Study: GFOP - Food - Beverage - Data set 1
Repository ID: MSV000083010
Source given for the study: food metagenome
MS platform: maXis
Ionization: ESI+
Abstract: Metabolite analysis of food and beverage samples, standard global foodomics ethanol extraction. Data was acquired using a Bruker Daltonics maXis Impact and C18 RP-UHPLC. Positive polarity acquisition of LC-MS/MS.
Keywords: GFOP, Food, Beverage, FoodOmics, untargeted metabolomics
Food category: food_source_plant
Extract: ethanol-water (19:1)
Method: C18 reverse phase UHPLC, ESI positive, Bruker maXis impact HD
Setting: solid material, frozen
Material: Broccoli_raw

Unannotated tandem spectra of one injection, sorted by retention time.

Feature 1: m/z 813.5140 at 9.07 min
Mass       Rel. Int.
184.0742   0.058
333.2452   0.010
335.2594   0.015
336.2626   0.010
519.2901   0.064
520.2917   0.020
521.3039   0.011
535.2899   0.040
536.2949   0.013
684.4994   0.010
810.4932   0.013
811.4529   0.009
811.4961   0.012
813.5127   1.000

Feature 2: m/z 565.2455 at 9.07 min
Mass       Rel. Int.
121.1029   0.068
147.1169   0.084
310.3078   0.064
420.2322   0.073
503.2440   0.119
504.2498   0.062
521.2527   0.149
537.2429   0.051
565.2476   1.000

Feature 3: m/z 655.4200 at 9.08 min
Mass       Rel. Int.
148.9983   0.192
321.1706   0.194
377.2070   0.085
527.3710   0.309
528.3734   0.092
555.4459   0.156
565.2478   0.377
566.2488   0.223
653.3134   0.313
653.3784   0.183
655.4222   1.000

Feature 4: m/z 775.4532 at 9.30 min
Mass       Rel. Int.
148.9993   0.119
184.0744   0.046
315.2302   0.044
335.2594   0.046
371.2599   0.059
649.4438   1.000
650.4491   0.444
651.4602   0.330
652.4587   0.075
653.4400   0.074
667.4548   0.039
771.5262   0.039
772.4919   0.042
775.4517   0.654

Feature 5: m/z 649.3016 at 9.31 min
Mass       Rel. Int.
529.2228   0.014
547.2697   0.044
548.2726   0.026
549.2848   0.023
575.2659   0.375
576.2688   0.150
577.2759   0.055
578.2796   0.022
603.2630   0.037
604.2634   0.016
621.3060   0.072
622.2786   0.020
622.3055   0.022
649.3025   1.000

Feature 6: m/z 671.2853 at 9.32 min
Mass       Rel. Int.
148.9986   0.021
313.2815   0.023
375.2524   0.030
543.4110   0.027
544.4086   0.022
545.4134   0.030
547.3998   0.036
549.4146   0.024
571.4332   0.031
629.2388   0.055
667.4622   0.046
668.4595   0.179
669.4596   0.052
671.2850   1.000

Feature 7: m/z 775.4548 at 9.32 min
Mass       Rel. Int.
148.9986   0.110
184.0747   0.069
315.2317   0.152
335.2577   0.076
371.2581   0.168
389.2676   0.048
465.2404   0.049
631.4287   0.045
645.5239   0.051
649.4445   1.000
650.4489   0.399
651.4530   0.210
652.4632   0.093
775.4517   0.684

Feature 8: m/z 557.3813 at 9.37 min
Mass       Rel. Int.
121.1032   0.048
123.1168   0.033
147.1191   0.045
187.1498   0.027
223.1325   0.101
279.1542   0.053
307.2227   0.047
335.2595   0.029
557.3832   1.000

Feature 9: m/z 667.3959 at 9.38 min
Mass       Rel. Int.
148.9986   0.283
387.1551   0.082
519.4028   0.085
520.4124   0.060
538.4759   0.060
539.3717   0.044
541.3856   1.000
542.3889   0.251
543.3930   0.058
559.3987   0.094
622.0314   0.094
665.3646   0.046
665.4435   0.184
667.3948   0.792

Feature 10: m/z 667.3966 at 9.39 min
Mass       Rel. Int.
148.9992   0.342
387.1566   0.062
467.2522   0.056
519.4020   0.077
538.4836   0.052
541.3868   1.000
542.3907   0.395
543.3969   0.118
559.4009   0.092
622.0311   0.089
664.4850   0.042
665.4394   0.181
665.4918   0.111
667.3949   0.675

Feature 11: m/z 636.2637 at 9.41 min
Mass       Rel. Int.
459.2166   0.057
473.2363   0.047
559.2714   1.000
560.2783   0.269
561.2790   0.069
578.2818   0.057
587.2639   0.229
588.2718   0.107
591.2444   0.084
605.2756   0.051
618.2531   0.980
619.2885   0.877
620.2943   0.387
621.2912   0.083

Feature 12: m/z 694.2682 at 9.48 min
Mass       Rel. Int.
235.1702   0.159
569.4190   0.244
570.4212   0.080
573.4891   0.370
589.2266   0.123
595.4722   0.113
616.2405   0.461
617.2320   0.300
618.2312   0.115
644.2336   0.328
645.2335   0.143
676.2581   1.000
677.2576   0.405
678.2531   0.128

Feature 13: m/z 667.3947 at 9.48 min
Mass       Rel. Int.
148.9977   0.281
333.2054   0.210
335.2200   0.668
335.2549   0.181
336.2240   0.133
391.2457   0.256
541.3864   1.000
542.3901   0.250
543.4003   0.283
559.3993   0.128
622.0334   0.167
664.4885   0.157
665.4378   0.217
667.3966   0.924

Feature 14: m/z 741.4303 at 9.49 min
Mass       Rel. Int.
148.9983   0.147
308.2934   0.058
443.2589   0.080
485.1919   0.058
595.4713   0.079
597.4918   0.098
598.4216   0.091
599.5023   0.105
615.4236   0.872
616.4255   0.508
617.4334   0.105
619.4057   0.066
739.3967   0.126
741.4289   1.000

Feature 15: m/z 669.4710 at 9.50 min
Mass       Rel. Int.
148.9984   0.042
333.2054   0.077
335.2199   0.168
335.2613   0.032
336.2251   0.028
389.2313   0.024
391.2477   0.098
392.2546   0.022
541.3862   0.085
542.3876   0.034
543.4053   0.023
667.3994   0.143
667.4554   0.367
669.4698   1.000

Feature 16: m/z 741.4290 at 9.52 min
Mass       Rel. Int.
148.9995   0.103
184.0712   0.084
308.2916   0.071
321.1655   0.070
335.2592   0.070
339.2912   0.082
595.4739   0.070
599.4976   0.120
615.4231   0.866
616.4263   0.350
617.4412   0.110
618.4513   0.074
739.3950   0.193
741.4304   1.000

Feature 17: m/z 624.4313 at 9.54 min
Mass       Rel. Int.
477.9890   0.041
497.4212   0.038
540.0063   0.103
558.0165   0.034
622.0291   1.000

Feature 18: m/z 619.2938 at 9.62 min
Mass       Rel. Int.
331.9548   0.070
351.9574   0.051
393.9716   0.153
413.9785   0.130
415.9726   0.145
455.9888   0.187
475.9960   0.209
477.9906   0.403
540.0064   1.000
541.0087   0.095
558.0165   0.358
559.2755   0.053
561.2851   0.084
619.2921   0.814

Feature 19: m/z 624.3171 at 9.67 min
Mass       Rel. Int.
561.2877   0.228
562.2906   0.098
593.2784   0.035
621.3085   1.000
622.0279   0.045
622.3116   0.532

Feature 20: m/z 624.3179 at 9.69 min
Mass       Rel. Int.
561.2874   0.246
562.2904   0.109
593.2777   0.038
621.3087   1.000
622.0290   0.072
622.3118   0.520

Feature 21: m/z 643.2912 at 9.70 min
Mass       Rel. Int.
81.0705    0.008
121.1035   0.009
135.1210   0.008
148.9995   0.009
291.1972   0.028
335.2587   0.030
336.2609   0.008
515.3779   0.010
517.3910   0.026
518.3862   0.009
519.4073   0.042
599.4300   0.022
625.4529   0.013
643.2904   1.000

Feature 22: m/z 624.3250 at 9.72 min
Mass       Rel. Int.
477.9893   0.033
540.0063   0.086
558.0173   0.036
561.2866   0.236
562.2906   0.108
577.2827   0.039
593.2806   0.039
594.3202   0.047
595.3270   0.062
621.3079   1.000
622.0292   0.877
622.3113   0.495
624.3242   0.049

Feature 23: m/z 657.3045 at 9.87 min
Mass       Rel. Int.
148.9981   0.060
511.4353   0.028
529.3904   0.049
531.4046   0.094
533.4191   0.114
534.4192   0.033
539.2437   0.024
653.4611   0.031
654.4633   0.045
657.3063   1.000

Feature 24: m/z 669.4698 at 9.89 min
Mass       Rel. Int.
333.2000   0.177
333.2410   0.040
334.2030   0.043
389.2285   0.043
495.4039   0.057
541.3833   0.063
549.2981   0.041
593.2823   0.049
622.0195   0.069
666.3746   0.057
666.4451   0.068
667.2948   0.049
667.4534   0.192
669.4704   1.000

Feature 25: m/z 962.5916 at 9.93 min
Mass       Rel. Int.
335.2610   0.012
681.3478   0.072
682.3482   0.029
683.3585   0.051
684.3573   0.013
799.5308   0.016
962.5886   1.000

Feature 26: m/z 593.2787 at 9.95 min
Mass       Rel. Int.
121.1041   0.044
461.2325   0.036
467.3677   0.033
503.2454   0.631
504.2484   0.182
505.2454   0.048
521.2877   0.052
549.2840   0.299
550.2915   0.171
561.2871   0.348
562.2888   0.149
563.2939   0.043
565.2736   0.079
593.2791   1.000

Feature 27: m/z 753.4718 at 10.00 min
Mass       Rel. Int.
133.1008   0.101
148.9987   0.145
273.1867   0.129
291.1963   0.592
335.2593   0.122
593.4551   0.148
609.4525   0.136
615.4383   0.108
625.4463   0.146
627.4624   1.000
628.4636   0.455
629.4697   0.205
633.4539   0.121
741.4495   0.116

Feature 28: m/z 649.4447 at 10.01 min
Mass       Rel. Int.
95.0876    0.020
183.0432   0.023
315.1944   0.266
316.1965   0.047
335.2608   0.049
339.2868   0.020
371.2193   0.105
372.2278   0.039
520.4097   0.051
521.4211   0.215
522.4276   0.051
646.4893   0.019
647.4716   0.029
649.4449   1.000

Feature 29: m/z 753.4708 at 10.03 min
Mass       Rel. Int.
273.1859   0.156
291.1972   0.513
292.2000   0.120
335.2597   0.104
609.4556   0.148
625.4471   0.110
627.4631   1.000
628.4661   0.463
629.4644   0.179
631.4343   0.111
690.3531   0.102
750.3641   0.456
751.3670   0.202
753.4655   0.146

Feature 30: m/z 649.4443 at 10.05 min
Mass       Rel. Int.
95.0870    0.071
183.0424   0.080
257.1762   0.073
315.1956   0.226
316.1956   0.061
339.2932   0.073
371.2201   0.085
520.4039   0.060
521.4212   0.833
522.4259   0.208
523.4261   0.083
646.4696   0.147
647.4791   0.060
649.4419   1.000
